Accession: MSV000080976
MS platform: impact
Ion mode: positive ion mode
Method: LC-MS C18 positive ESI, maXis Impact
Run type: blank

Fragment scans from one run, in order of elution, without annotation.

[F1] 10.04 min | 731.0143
727.480	999
727.974	992
157.129	846
728.474	675
175.138	456
117.097	304
710.742	290
87.050	232
525.854	213
728.986	213
215.168	197
728.251	194
710.477	176
133.092	164
497.344	162
554.371	155
487.327	148
429.287	137
177.124	134
188.109	133
555.374	129
226.959	128
583.386	128
729.490	126
533.349	124
233.177	122
467.314	121
89.063	117
387.235	117
430.286	117
431.786	117
505.335	113
496.341	111
99.086	110
550.772	109

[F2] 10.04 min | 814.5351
812.891	999
814.535	917
87.052	235
157.128	130
424.275	120
453.296	94
117.097	87
380.242	85
175.139	85
540.355	82
764.527	79
598.395	76
447.299	66
409.273	65
496.329	65
438.290	65
525.354	61
261.170	61
511.335	56
540.862	54
467.315	51
215.150	51
233.180	50
670.444	48
569.379	47
576.384	46
812.541	45
621.432	43
453.800	42
361.222	42
395.253	42
656.939	41
99.086	40
583.394	40
186.130	40
525.852	40

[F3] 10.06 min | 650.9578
648.443	999
117.095	854
409.276	596
438.289	559
647.440	557
496.830	518
447.295	495
467.307	481
438.792	462
175.139	417
380.246	381
649.410	376
647.943	326
583.900	323
468.305	320
157.127	306
435.295	303
409.771	298
621.416	292
389.259	289
612.418	289
496.330	284
505.335	284
591.392	284
507.311	264
613.405	264
439.279	259
623.394	250
547.379	242
118.102	237
525.845	237

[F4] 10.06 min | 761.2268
467.310	999
438.291	954
737.502	889
447.296	867
117.097	856
525.354	832
409.269	823
496.333	807
679.462	741
621.421	673
175.138	642
467.810	585
563.379	578
505.335	560
554.375	552
380.251	501
554.878	494
438.792	485
496.831	450
583.399	449
186.129	432
233.178	396
525.853	394
389.252	392
612.416	367
99.086	362
738.506	361
351.227	348
157.127	342
680.465	322
115.080	314
468.318	313
583.896	293
331.214	290
758.010	283
313.199	282

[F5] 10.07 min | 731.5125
157.128	999
727.978	940
728.494	812
175.136	539
87.051	474
728.247	467
525.359	361
731.513	354
115.083	331
729.001	325
99.087	304
117.099	300
710.986	298
583.389	277
487.325	271
233.178	268
679.453	253
537.331	250
353.228	225
447.286	225
663.441	225
621.406	221
215.166	219
488.323	216
446.276	207
409.273	205
603.409	203
336.215	201
81.038	198
137.109	198
496.335	198
711.482	196
548.359	194
728.749	192

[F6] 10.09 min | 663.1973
663.199	999
117.097	244
87.051	191
438.295	178
554.375	175
409.266	167
460.302	155
489.323	155
525.351	152
548.366	140
115.082	139
583.391	136
661.449	127
467.309	123
605.407	120
313.207	118
403.251	118
547.363	118
432.271	115
583.900	115
447.290	104
468.312	104
389.257	102
380.251	99
518.353	99
525.852	97
409.776	97
175.141	96
576.384	95
505.333	92
433.275	91
641.442	91
548.859	90
108.092	88
496.337	86

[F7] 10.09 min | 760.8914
438.291	999
467.309	884
175.137	854
525.350	846
117.097	841
563.377	705
737.502	703
679.463	662
409.269	644
505.337	628
554.373	601
467.810	583
496.333	567
621.420	564
496.838	545
447.297	533
157.109	529
380.246	487
438.790	482
583.395	460
389.252	436
409.770	424
233.178	418
186.128	393
680.464	378
758.009	370
351.230	368
757.772	347
757.509	342
87.050	335
525.853	325
612.415	316
313.200	294
583.893	280
215.149	269
371.244	264

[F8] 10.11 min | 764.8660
764.862	999
409.269	218
467.310	215
496.333	206
175.136	203
438.290	200
525.352	188
505.335	175
117.097	170
447.293	165
554.372	153
380.251	150
621.420	148
737.505	138
563.376	126
679.455	124
438.790	111
583.396	110
467.812	108
186.129	98
389.256	97
496.835	95
525.855	95
554.874	87
233.180	86
380.754	80
99.086	79
371.242	77
409.767	77
157.110	76
738.507	68
313.203	66
622.421	65
351.231	59
526.355	56
487.327	55

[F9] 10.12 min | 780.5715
467.309	999
117.097	994
175.138	976
438.290	936
409.270	889
496.332	885
447.293	809
554.374	758
389.256	649
679.465	645
737.507	636
525.351	630
621.421	625
186.129	609
583.398	590
438.790	572
87.050	504
505.332	497
233.178	493
467.812	465
554.875	446
563.375	434
777.534	407
778.037	388
612.414	367
496.833	360
525.853	351
371.244	350
778.878	350
380.246	349
380.756	340
693.992	337
115.080	327
699.976	295
157.126	288
99.086	284

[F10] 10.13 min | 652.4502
652.445	999
409.268	254
447.294	219
649.437	191
563.372	187
505.334	183
389.257	180
525.349	176
117.097	167
583.390	167
99.086	150
642.430	150
438.797	149
380.253	143
526.344	138
554.374	131
377.249	123
438.299	123
108.093	117
540.363	112
641.437	112
467.303	110
584.896	110
468.308	107
395.258	103
526.846	103
496.328	102
555.865	97
467.815	92
439.274	91
352.208	90
584.388	88
331.202	86
371.241	86

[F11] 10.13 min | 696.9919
87.050	999
175.139	992
695.473	970
438.289	847
694.974	786
157.128	728
533.342	681
695.230	675
649.417	667
467.816	663
117.097	639
233.178	624
409.771	620
583.389	613
525.357	602
620.418	599
389.258	592
482.310	592
186.128	588
496.327	559
679.463	548
447.301	480
606.897	476
525.852	465
388.242	462
226.954	454
89.065	447
612.427	436
496.829	433
562.371	415
405.239	404
511.328	404
475.807	400
446.292	397
99.084	393
115.081	393

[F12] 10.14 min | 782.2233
117.097	999
737.502	708
438.291	679
467.314	673
447.294	668
409.268	591
496.332	591
525.354	568
563.378	565
505.332	535
175.138	517
554.378	503
87.051	489
621.418	463
679.464	463
157.127	445
233.179	400
380.251	386
525.857	359
389.252	358
115.081	330
467.814	325
583.398	320
738.507	310
778.873	304
583.894	299
779.533	294
157.114	292
612.420	289
351.228	278
99.087	277
313.201	270
496.831	245
380.753	237
438.789	223
186.129	220

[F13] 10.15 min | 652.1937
652.198	999
496.332	179
525.357	172
438.290	170
467.310	161
468.296	121
380.249	110
447.300	105
496.834	102
554.876	94
554.374	93
583.380	91
389.255	83
175.138	82
621.421	82
409.270	78
233.178	73
497.337	73
584.378	73
117.097	70
409.772	70
642.435	66
649.408	66
351.735	66
576.389	66
157.127	65
525.852	64
555.369	64
439.277	62
563.381	62
438.795	61
641.431	59
395.259	58
467.819	57
380.751	56
612.414	55

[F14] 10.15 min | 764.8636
764.862	999
467.312	251
762.515	225
117.096	194
438.288	191
496.331	170
554.372	163
447.296	162
380.250	161
763.020	157
621.420	154
505.336	151
737.500	147
679.462	146
389.253	141
409.271	130
525.352	128
496.835	123
563.377	116
157.127	111
175.138	111
186.129	110
583.397	109
115.081	108
438.796	105
554.875	95
467.815	92
99.086	90
525.853	90
371.243	90
738.510	86
583.901	82
313.201	74
429.285	70
622.417	65
87.050	62

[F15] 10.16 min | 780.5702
467.312	999
438.291	893
496.330	863
525.354	804
175.139	738
409.268	731
505.340	694
621.420	694
777.532	694
447.295	688
117.097	686
233.179	574
496.836	567
737.499	552
778.034	544
380.250	529
186.128	524
563.378	524
583.395	522
389.252	499
467.816	480
87.051	474
554.376	460
438.793	455
679.457	439
612.413	409
351.226	380
583.893	376
409.770	356
157.127	349
778.535	328
738.505	316
313.201	291
641.435	279
693.998	278
371.244	268

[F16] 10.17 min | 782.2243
467.309	999
117.097	970
175.138	888
496.332	838
737.499	817
525.352	776
447.297	773
409.272	752
87.051	750
438.292	736
621.421	724
563.376	684
505.336	657
389.252	601
679.462	565
157.127	443
554.379	433
186.128	411
467.810	403
738.502	390
779.539	363
233.179	359
99.087	350
583.394	345
554.878	332
525.857	331
496.833	320
680.468	303
115.082	297
371.247	290
351.227	286
506.339	284
778.543	284
331.215	284
438.794	283
157.112	275

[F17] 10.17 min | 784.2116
784.213	999
496.330	295
467.312	256
438.293	225
554.373	188
409.270	183
389.254	182
447.293	167
505.336	163
438.792	160
117.098	149
679.464	147
525.349	140
737.503	139
583.396	138
175.139	137
380.245	132
525.855	131
612.417	126
621.420	123
409.772	123
496.835	123
87.051	120
563.378	119
186.128	110
738.506	109
233.179	107
554.876	107
467.811	105
351.228	91
680.464	84
244.170	84
764.525	77
583.897	75
371.243	71
448.297	71

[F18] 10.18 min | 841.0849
784.213	999
87.051	854
117.097	778
783.876	635
784.544	595
157.126	546
554.373	511
496.331	455
233.174	440
175.137	428
783.534	410
99.087	392
504.328	377
467.308	372
795.542	355
261.171	334
438.295	303
200.127	270
525.347	270
841.081	267
203.135	258
505.329	256
409.264	245
583.897	245
621.424	245
679.462	241
737.505	212
467.808	205
115.083	199
583.393	196
273.197	192
447.287	187
591.391	185
533.331	183
612.415	178
145.090	174

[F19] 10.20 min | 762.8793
117.098	999
157.127	926
505.336	854
679.464	826
496.337	783
621.419	726
737.503	726
351.226	675
525.351	675
175.137	671
380.250	648
186.130	642
409.270	619
438.289	617
467.313	598
389.250	572
233.178	564
447.298	507
99.086	487
313.200	477
563.374	452
554.368	446
371.243	417
115.082	409
87.051	401
157.108	401
496.836	384
438.793	371
409.775	362
525.855	356
554.874	330
612.918	305
641.442	294
612.417	283
721.491	283
429.286	269

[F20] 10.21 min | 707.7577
467.314	999
117.097	933
704.970	837
705.472	775
704.479	598
583.403	526
175.138	521
371.245	519
670.456	519
705.980	497
438.294	468
115.083	458
584.381	440
99.086	436
547.367	436
389.253	433
706.245	423
518.340	409
612.417	406
621.425	406
496.832	396
642.432	396
233.178	384
705.798	381
291.224	379
409.265	379
554.375	371
525.352	367
641.438	362
555.375	352
613.405	350
447.292	344
526.344	344
683.415	344
706.141	335
429.292	315

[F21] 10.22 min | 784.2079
784.211	999
467.313	258
438.290	253
496.333	214
409.272	193
554.375	185
525.350	170
380.247	158
117.097	151
467.813	148
737.503	142
175.138	142
525.856	141
447.292	140
505.339	129
438.791	123
389.253	123
621.420	120
583.391	115
496.831	113
554.876	111
583.896	105
679.458	105
233.180	100
563.378	98
186.130	93
99.087	92
87.051	88
738.508	73
641.439	69
612.413	66
409.772	65
115.082	64
612.921	64
448.298	62
157.107	62

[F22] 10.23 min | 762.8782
467.314	999
157.127	800
175.138	698
505.337	670
737.505	665
233.179	589
447.290	575
186.128	547
467.816	546
496.334	516
496.830	492
679.464	481
583.392	480
621.418	473
117.097	461
409.271	456
438.289	449
438.793	421
563.380	417
738.512	381
389.252	378
525.349	362
409.773	355
380.251	353
115.081	350
554.876	350
87.052	333
351.224	326
226.956	317
525.855	312
99.086	296
680.462	284
390.253	282
313.198	270
612.421	256
641.445	229

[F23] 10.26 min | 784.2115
784.211	999
467.312	227
438.292	209
496.332	199
409.272	179
525.354	162
447.292	160
679.462	148
496.837	144
505.335	141
554.377	138
117.097	132
380.249	131
737.503	126
621.423	118
389.253	115
467.813	114
175.138	113
554.875	107
563.377	106
525.854	97
583.401	95
157.127	88
186.129	83
612.416	76
233.177	72
438.792	67
157.110	61
738.510	61
87.051	60
351.231	59
409.770	54
641.437	52
380.753	51
583.894	50
371.244	50

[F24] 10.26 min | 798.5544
798.555	999
496.335	119
795.544	103
117.097	100
431.277	89
447.297	85
175.138	84
489.324	82
554.373	75
781.533	75
373.239	74
518.348	71
460.301	68
380.249	67
737.497	67
491.321	67
402.261	66
547.367	66
583.389	63
389.251	63
723.493	63
576.395	62
679.465	61
157.130	57
351.227	55
157.110	55
489.824	55
467.309	53
438.289	53
525.852	53
505.338	52
796.542	51
81.039	49
467.812	48
605.403	48
99.090	47

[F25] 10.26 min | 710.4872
710.483	999
496.330	269
117.097	266
175.141	189
525.352	189
438.293	175
554.371	167
467.311	149
533.346	136
389.250	135
612.414	133
526.348	129
431.780	126
313.198	122
525.850	122
641.436	122
707.490	121
157.110	118
679.452	116
410.266	112
157.127	110
496.840	105
563.375	103
642.433	99
177.116	98
621.419	97
381.244	95
468.315	92
497.324	89
467.812	89
186.130	88
409.271	87
583.894	87
391.225	85
489.332	84
555.377	82

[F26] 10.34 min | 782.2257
467.311	999
438.291	999
525.354	843
496.332	827
447.293	805
175.137	794
117.097	781
505.335	748
409.270	733
737.504	680
563.375	665
389.253	642
679.460	639
621.420	598
554.374	528
496.835	499
157.127	469
380.248	462
233.179	433
438.794	431
467.815	430
554.878	414
409.771	398
612.414	391
108.091	375
583.394	359
99.087	339
186.129	319
738.509	314
525.852	297
157.110	276
371.244	272
641.439	265
215.150	263
351.229	260
622.419	260

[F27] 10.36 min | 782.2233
467.311	999
438.289	959
175.138	895
117.097	825
496.332	823
505.335	767
447.294	753
737.504	747
409.270	735
525.351	723
679.460	654
621.421	640
389.252	635
496.834	609
233.178	603
563.378	576
380.248	539
554.374	493
583.395	468
157.128	448
554.877	441
525.855	415
467.812	411
186.130	398
583.898	393
215.150	378
313.202	363
87.051	348
438.795	346
680.466	310
409.772	302
738.507	292
612.416	291
351.232	277
99.086	270
380.750	259

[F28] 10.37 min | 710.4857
710.482	999
467.313	296
117.098	255
409.273	234
496.329	224
438.290	185
679.460	183
438.792	162
583.400	141
410.262	134
526.343	133
525.358	129
467.819	125
429.282	125
642.438	123
447.293	119
233.177	112
389.249	109
489.321	109
700.467	109
641.935	108
313.205	106
453.293	106
175.137	105
641.440	101
505.333	98
554.371	98
115.081	97
612.409	97
707.153	97
672.942	92
475.308	90
547.366	90
553.362	88
518.850	88
584.385	86

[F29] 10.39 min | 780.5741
467.314	999
438.292	897
496.332	782
447.295	681
525.355	673
409.269	639
117.097	589
737.502	579
175.138	579
679.464	542
621.420	519
563.379	518
554.375	516
389.253	504
438.793	478
505.337	476
467.813	448
380.250	439
583.396	394
554.875	381
525.857	348
612.417	324
496.832	320
157.128	297
313.201	293
186.128	290
380.749	273
409.773	272
99.087	266
351.229	252
87.051	246
738.506	245
371.242	240
233.179	218
115.081	216
622.423	206

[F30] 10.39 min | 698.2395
175.136	999
496.335	860
117.097	848
87.051	713
467.814	708
695.472	631
695.229	544
679.467	509
525.861	495
233.179	490
215.151	457
157.127	443
226.956	430
447.293	430
467.317	425
389.250	408
641.433	390
680.451	383
438.789	373
612.419	365
583.398	355
525.358	353
605.907	345
518.344	336
438.290	333
637.417	333
89.066	328
695.723	316
463.285	313
562.371	306
563.372	303
649.443	298
496.837	288
554.379	288
475.306	286
203.134	283

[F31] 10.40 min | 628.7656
628.763	999
117.097	91
233.181	62
226.955	57
218.928	55
186.129	44
389.253	42
90.984	38
453.282	36
409.269	35
157.107	35
625.909	35
216.928	34
371.249	32

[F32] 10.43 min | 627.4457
226.955	999
158.970	724
216.927	424
90.984	386
625.915	378
233.181	372
117.097	361
505.340	318
322.872	303
429.283	295
496.325	275
115.082	263
382.833	255
371.247	252
186.128	240
227.965	240
218.926	232
355.076	232
389.246	226
380.749	223
450.823	223
621.420	218

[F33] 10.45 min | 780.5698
467.312	999
438.290	991
496.333	945
525.354	912
409.270	896
737.505	748
117.097	722
679.462	703
621.420	692
554.376	691
438.792	614
447.295	592
505.333	535
563.377	527
583.394	519
175.137	517
380.249	489
467.814	461
496.835	453
389.255	437
525.857	430
233.179	423
554.876	405
157.127	373
186.128	371
215.152	331
351.228	330
641.440	327
409.773	323
612.915	296
738.510	283
99.087	276
273.193	268
115.081	266
244.171	233
157.110	232

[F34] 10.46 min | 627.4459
158.969	999
117.096	809
216.926	653
226.957	642
625.407	478
389.256	467
525.847	445
233.179	412
157.107	394
603.409	314
545.373	295
87.051	277
438.290	277

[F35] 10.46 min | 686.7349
117.099	999
496.330	955
467.313	849
157.127	835
175.136	719
554.375	692
233.180	668
438.285	661
429.289	648
679.455	624
554.876	583
409.272	573
453.298	562
226.956	556
431.281	542
133.089	532
541.356	508
373.237	504
583.393	504
87.053	494
598.403	481
569.886	477
433.283	474
380.252	467
511.346	464
628.427	447
504.329	430
395.254	426
342.223	423
454.286	423
684.454	423
683.420	419
424.280	413
447.294	409
89.067	399
381.247	399

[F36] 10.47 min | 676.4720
438.293	999
673.958	943
117.097	824
583.392	822
467.314	813
612.421	785
496.831	627
554.372	625
674.466	625
409.277	622
380.249	599
673.464	582
87.053	560
563.381	549
313.203	546
496.336	546
673.716	538
569.380	529
186.128	461
505.335	459
547.358	448
554.878	448
674.192	428
583.898	425
641.439	425
175.139	417
447.292	402
351.229	386
487.331	383

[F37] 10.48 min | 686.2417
117.097	999
496.330	951
554.874	778
467.312	699
226.958	620
438.293	575
409.272	566
175.136	552
447.295	523
518.343	515
525.350	507
186.128	490
489.325	478
99.085	467
576.394	467
424.272	450
351.232	447
583.903	447
389.256	436
115.080	422
446.291	413
583.397	413
371.244	399
679.463	399
468.310	396
525.855	396
621.423	388
505.334	385
612.418	379
233.177	376
460.806	365
554.371	362
433.282	360
466.315	360
595.376	360
380.248	354

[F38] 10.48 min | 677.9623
677.962	999
675.459	278
675.953	230
438.292	217
117.096	172
525.353	166
496.337	160
409.272	156
511.335	146
612.415	140
417.271	123
467.814	122
496.837	117
489.328	114
583.396	111
676.460	108
157.108	107
447.294	106
490.322	100
505.338	94
454.292	92
612.928	91
641.424	91
554.375	88
613.418	87
233.177	87
563.377	85
651.444	84
186.129	84
291.216	83
409.775	83
569.379	83

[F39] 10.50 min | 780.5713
438.292	999
525.353	836
467.313	779
496.334	713
117.097	678
554.374	678
409.271	663
447.294	639
175.138	492
679.461	488
737.503	487
563.376	477
621.420	468
496.832	466
467.813	462
438.792	445
380.251	442
389.255	437
505.334	430
554.877	426
612.418	340
233.180	335
409.770	330
186.129	306
99.087	298
525.856	294
583.900	291
583.394	280
351.226	270
313.202	264
738.505	251
157.127	245
87.051	215
641.435	204
612.915	201
680.468	198

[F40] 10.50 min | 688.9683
688.966	999
117.098	251
380.252	203
438.291	175
186.129	173
518.349	164
447.289	160
679.462	159
525.357	154
541.352	151
389.257	149
226.956	148
686.452	148
431.284	145
583.402	142
89.067	142
467.312	140
496.829	140
554.378	140
621.419	138
438.795	135
175.137	128
373.234	127
563.381	124
483.318	122
540.365	119
612.913	119
496.328	118
395.256	117
612.410	117
525.851	115
133.091	113
511.835	110
424.275	109
351.234	105
233.177	104
